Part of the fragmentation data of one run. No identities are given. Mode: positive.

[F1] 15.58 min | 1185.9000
m/z (Th): 1185.8895,1106.3843,620.9012,916.1432,859.6115
Rel. Int.: 100,9,7,7,6

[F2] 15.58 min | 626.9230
m/z (Th): 246.9543,243.1728,257.0374
Rel. Int.: 100,72,62

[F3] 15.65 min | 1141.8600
m/z (Th): 397.7754,1030.9613,912.8004,942.1065,372.0979,651.3188,567.3079,903.6379,794.1943,544.3405
Rel. Int.: 100,98,42,42,37,36,31,31,30,27

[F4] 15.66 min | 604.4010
m/z (Th): 358.2299,439.3620,429.2848,245.2211,461.3580,205.0066,244.9350,263.0619,317.1357,349.2545
Rel. Int.: 100,90,77,73,70,60,60,60,60,60

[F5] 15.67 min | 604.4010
m/z (Th): 564.9164,459.0020,259.1248,447.2894,557.2578,593.1472,383.3267,211.1353,559.2776
Rel. Int.: 100,45,44,44,44,38,35,33,33

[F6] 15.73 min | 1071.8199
m/z (Th): 862.5945,249.9008,812.3721,987.9073,910.1179
Rel. Int.: 100,56,49,46,44

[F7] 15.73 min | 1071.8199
m/z (Th): 970.8991,786.5969,792.5075,786.2745,795.7824,605.4619
Rel. Int.: 100,69,55,51,43,39

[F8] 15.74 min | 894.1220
m/z (Th): 894.1242,820.8023,621.1127,857.6111,468.2171,612.4178,848.6606,581.2367,619.4448
Rel. Int.: 100,7,7,6,5,5,5,5,5

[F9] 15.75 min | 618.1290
m/z (Th): 618.1370,448.2452,255.2403,367.1423,531.8713,576.9520,409.2569,464.6882,139.9227,604.1510
Rel. Int.: 100,10,6,4,4,4,4,4,4,3

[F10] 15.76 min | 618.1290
m/z (Th): 497.6746,495.0501,150.0675,350.2131,431.1053,536.9982,245.1059,474.3507,226.9493,269.2390
Rel. Int.: 100,39,36,36,26,24,22,22,21,21

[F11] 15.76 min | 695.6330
m/z (Th): 179.1276,614.9901,668.4438,669.0150,630.4072,468.2700,430.2082,568.1073,555.9214
Rel. Int.: 100,33,30,30,25,23,21,21,20

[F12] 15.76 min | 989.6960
m/z (Th): 989.6845,609.8622,830.8203,118.9714,698.1401,787.1114,970.9785,982.5651,785.6739
Rel. Int.: 100,3,3,2,2,2,2,2,2

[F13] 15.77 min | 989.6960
m/z (Th): 989.6849,429.0062,905.2131,161.0176,724.4194
Rel. Int.: 100,5,3,3,3

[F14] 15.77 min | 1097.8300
m/z (Th): 817.6887,867.8423,670.3421,1013.0618,1056.9681
Rel. Int.: 100,78,62,59,56

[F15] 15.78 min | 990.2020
m/z (Th): 880.8352,797.0542,337.9404,388.9956,534.3477,747.2397,790.8418,869.9620,971.0320,961.6981
Rel. Int.: 100,88,67,54,51,51,49,49,47,44

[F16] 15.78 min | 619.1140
m/z (Th): 471.2669,284.2638,488.8394,546.2844,347.1810,439.6880,409.7327,336.2537,351.1447,387.2543
Rel. Int.: 100,89,89,89,85,78,74,70,70,70

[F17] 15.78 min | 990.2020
m/z (Th): 668.7880,517.1592,315.1791,633.8434,972.1168,572.4076,498.9563
Rel. Int.: 100,70,56,56,54,47,44

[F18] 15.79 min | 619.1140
m/z (Th): 376.2563,341.2782,239.1430,283.2717,177.0972,584.3947,521.9802,398.9613,281.0053
Rel. Int.: 100,82,65,51,40,38,36,35,33

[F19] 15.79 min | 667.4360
m/z (Th): 616.5346,478.5104,117.0980,611.1373,240.1910,632.6686,621.2990,640.3737,327.1235,431.1055
Rel. Int.: 100,77,66,66,64,61,55,55,48,48

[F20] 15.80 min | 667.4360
m/z (Th): 273.1485,655.7748,157.1021,663.6521,447.0016,372.2419,606.1426,661.6907,417.1375,427.3030
Rel. Int.: 100,100,88,88,79,73,73,73,61,61

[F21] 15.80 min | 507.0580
m/z (Th): 400.9939,401.9861,361.8748,400.9715,147.0605,326.9668,490.0835,417.0431,489.2276,147.0670
Rel. Int.: 100,36,33,28,14,10,10,9,9,8

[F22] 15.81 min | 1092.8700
m/z (Th): 1092.8646,818.9039,309.2783,724.5905,318.8991,871.0063,263.0846,1052.9152,1053.0084
Rel. Int.: 100,16,12,10,9,7,7,6,6

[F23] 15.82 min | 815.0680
m/z (Th): 815.0720,672.9805,355.0786,638.7465,672.4798,732.9634,591.5247,603.8895,625.4895,731.1080
Rel. Int.: 100,8,2,2,2,2,2,2,2,2

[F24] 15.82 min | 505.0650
m/z (Th): 400.9933,401.9857,415.0394,400.9692,326.9694,147.0694,259.1165,226.9627,133.0820,281.0624
Rel. Int.: 100,49,19,14,7,6,6,6,5,5

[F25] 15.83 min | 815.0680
m/z (Th): 815.0789,544.4821,355.0695,173.1583,639.4655,501.1649,732.9858,787.5388,347.8100,349.0180
Rel. Int.: 100,13,6,5,5,5,5,4,4,4

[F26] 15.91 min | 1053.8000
m/z (Th): 787.2954,790.2968,833.2796,757.3724,713.9069,963.9388
Rel. Int.: 100,58,48,42,40,40

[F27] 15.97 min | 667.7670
m/z (Th): 341.0204,301.0876,651.0862,396.9083,494.4072
Rel. Int.: 100,64,64,58,55

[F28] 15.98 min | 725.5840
m/z (Th): 685.4417,581.3697,709.6844,641.2499,408.0148,685.0261,601.2018,685.4001,686.4611
Rel. Int.: 100,10,9,7,6,6,6,6,6

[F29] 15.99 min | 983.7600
m/z (Th): 706.9736,754.9245,130.9561
Rel. Int.: 100,21,20

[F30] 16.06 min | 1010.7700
m/z (Th): 467.0605,846.7747,634.8984,734.4319,693.8573,717.8792,801.7670,857.8207,942.9786
Rel. Int.: 100,97,87,70,60,60,60,60,60

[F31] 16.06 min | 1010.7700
m/z (Th): 1010.7656,426.4412,438.2863,926.6777,581.9747,546.0698,858.8876
Rel. Int.: 100,5,5,5,5,3,3

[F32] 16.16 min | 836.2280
m/z (Th): 356.0756,221.0824,357.0656,281.0593,431.0843,115.0739,505.1244,357.0806,282.0585,415.0297
Rel. Int.: 100,69,58,45,42,34,34,31,28,26

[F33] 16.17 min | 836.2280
m/z (Th): 355.0689,400.3439,223.0815,358.0640,836.2349,281.0611,355.0874,750.1970,432.1031,357.0882
Rel. Int.: 100,94,74,54,54,52,52,52,46,34

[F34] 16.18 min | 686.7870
m/z (Th): 503.3100,560.9601,548.0919,683.2534,284.2271,358.0617,473.9267,301.1785,374.0366,438.9190
Rel. Int.: 100,83,39,38,34,30,27,26,26,26

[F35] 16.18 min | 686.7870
m/z (Th): 686.7950,653.4014,439.2826,552.3821,646.6177,604.9792,606.5236,245.0356,371.0814,602.9604
Rel. Int.: 100,2,2,2,2,2,2,1,1,1

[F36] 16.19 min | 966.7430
m/z (Th): 921.9529,687.1351,366.3036
Rel. Int.: 100,43,37

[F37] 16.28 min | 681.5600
m/z (Th): 681.5610,428.1164,176.1362,281.1679,665.4791,559.1189,570.3240,197.0127
Rel. Int.: 100,14,7,6,6,5,5,5

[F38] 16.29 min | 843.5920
m/z (Th): 843.5843,785.5886,692.1564,590.1130,803.9733,822.8768,203.0517,834.7579,717.9819,103.0724
Rel. Int.: 100,7,5,4,4,4,4,4,4,4

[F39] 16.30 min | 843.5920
m/z (Th): 297.9323,406.1816,757.5270,734.6105,384.9592,776.5214,555.8867,760.9520
Rel. Int.: 100,65,48,39,37,37,33,33

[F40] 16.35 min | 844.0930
m/z (Th): 844.0933,809.7588,429.7857,554.0009,814.1854,836.0874,296.2639,418.1247,778.5597,201.0141
Rel. Int.: 100,10,6,6,5,5,5,4,4,4

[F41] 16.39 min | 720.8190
m/z (Th): 720.8192,688.1337,447.2170,327.1520,533.1371,262.0157,433.1843
Rel. Int.: 100,56,34,32,25,20,20

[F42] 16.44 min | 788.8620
m/z (Th): 788.8535,686.9795,381.8419,178.1263,525.2082,775.5160,725.3869,555.0951,653.3152,425.1830
Rel. Int.: 100,59,50,46,46,44,34,27,27,25

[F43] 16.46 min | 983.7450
m/z (Th): 566.9368,653.4456,943.8987,286.9833,487.2927,925.9483,809.5161,769.8743,542.9928,938.6183
Rel. Int.: 100,97,74,71,66,66,63,60,57,57

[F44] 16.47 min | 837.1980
m/z (Th): 837.1987,755.1417,588.8657,447.9015,356.0877,573.5803,737.6833,551.0457,431.1037,282.0545
Rel. Int.: 100,3,3,3,3,3,2,2,2,2

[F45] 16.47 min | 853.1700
m/z (Th): 853.1783,486.8070,101.0998,808.1627,706.8052,728.1415,763.1129,395.0709,813.0087,683.1718
Rel. Int.: 100,20,13,12,10,9,9,8,7,6

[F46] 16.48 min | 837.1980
m/z (Th): 837.2019,221.0926,773.5479,356.0840,356.0735,755.9690,355.0533,196.9762,222.0768,583.1082
Rel. Int.: 100,2,2,2,1,1,1,1,1,1

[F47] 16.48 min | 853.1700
m/z (Th): 853.1742,765.2665,724.9879,650.9028,564.8350,658.2943,373.2235,504.8582,564.3555,173.1608
Rel. Int.: 100,53,22,21,19,18,17,16,14,13

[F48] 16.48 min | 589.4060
m/z (Th): 195.1230,304.1929,165.0080,187.0365,284.2663,419.1857
Rel. Int.: 100,76,63,56,44,44

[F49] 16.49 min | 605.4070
m/z (Th): 379.1108,335.0146,216.9271,242.9209,301.9488,564.3360,216.9171,383.1506,368.0296
Rel. Int.: 100,77,62,62,62,62,56,56,53

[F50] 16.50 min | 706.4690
m/z (Th): 706.4786,564.3909,470.5233,654.0964,297.1555,367.0869,700.4139,627.3148,615.1411,443.2734
Rel. Int.: 100,2,1,1,1,1,1,1,1,1

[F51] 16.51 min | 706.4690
m/z (Th): 599.7737,158.9689,634.3692,298.9991,578.3618,227.9515,314.9838,236.9702,597.6064,608.4257
Rel. Int.: 100,25,24,18,18,18,18,17,17,15

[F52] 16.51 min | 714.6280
m/z (Th): 714.6336,658.1557,334.2137,632.9492,587.9293,118.9674,536.7568,226.9577,272.9853,433.1743
Rel. Int.: 100,3,2,2,2,2,2,2,2,2

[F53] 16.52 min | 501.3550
m/z (Th): 295.1786,135.0866,295.1681,437.3460,383.6826,326.9634,379.7821,277.1649,281.0580,135.0785
Rel. Int.: 100,71,67,29,28,25,21,20,20,19

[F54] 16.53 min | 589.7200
m/z (Th): 589.7198,284.1935,317.2144,327.0962,469.8381,341.0544,234.1201,244.1076,326.2811,328.1864
Rel. Int.: 100,82,41,34,32,26,25,24,24,24

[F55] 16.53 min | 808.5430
m/z (Th): 808.5471,226.9497,791.7607,301.9094,621.6661,387.8795,794.1978,794.5125,794.6934,713.6412
Rel. Int.: 100,8,6,6,6,5,5,5,5,4

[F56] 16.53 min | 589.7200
m/z (Th): 243.9534,216.9241,327.0311,549.4586,158.9659,508.9547,163.0899,380.7942,319.1843,322.9836
Rel. Int.: 100,92,92,74,69,67,64,59,56,56

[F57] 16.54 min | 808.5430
m/z (Th): 808.5491,791.2859,400.9073,509.6911,591.0573,762.2681,169.1832,751.9727,604.9564,635.8283
Rel. Int.: 100,10,8,8,7,5,5,5,4,4

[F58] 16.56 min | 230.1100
m/z (Th): 148.0884,149.0725,107.0623,131.0678,172.0882,124.0866,189.1117,149.0933,189.1232,147.0875
Rel. Int.: 100,25,15,14,11,10,9,6,5,4

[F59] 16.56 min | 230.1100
m/z (Th): 148.0864,189.1131,189.1258,107.0625,149.0708,148.0989,131.0621,172.0961,124.0878,149.0762
Rel. Int.: 100,29,26,23,19,16,15,11,10,9

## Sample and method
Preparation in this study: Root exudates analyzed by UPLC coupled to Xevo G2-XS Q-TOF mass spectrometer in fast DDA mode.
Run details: run type: pooled QC
Title: CoverCrop RootExudates LCMS/MS DDA
Keywords: cover crops
Accession: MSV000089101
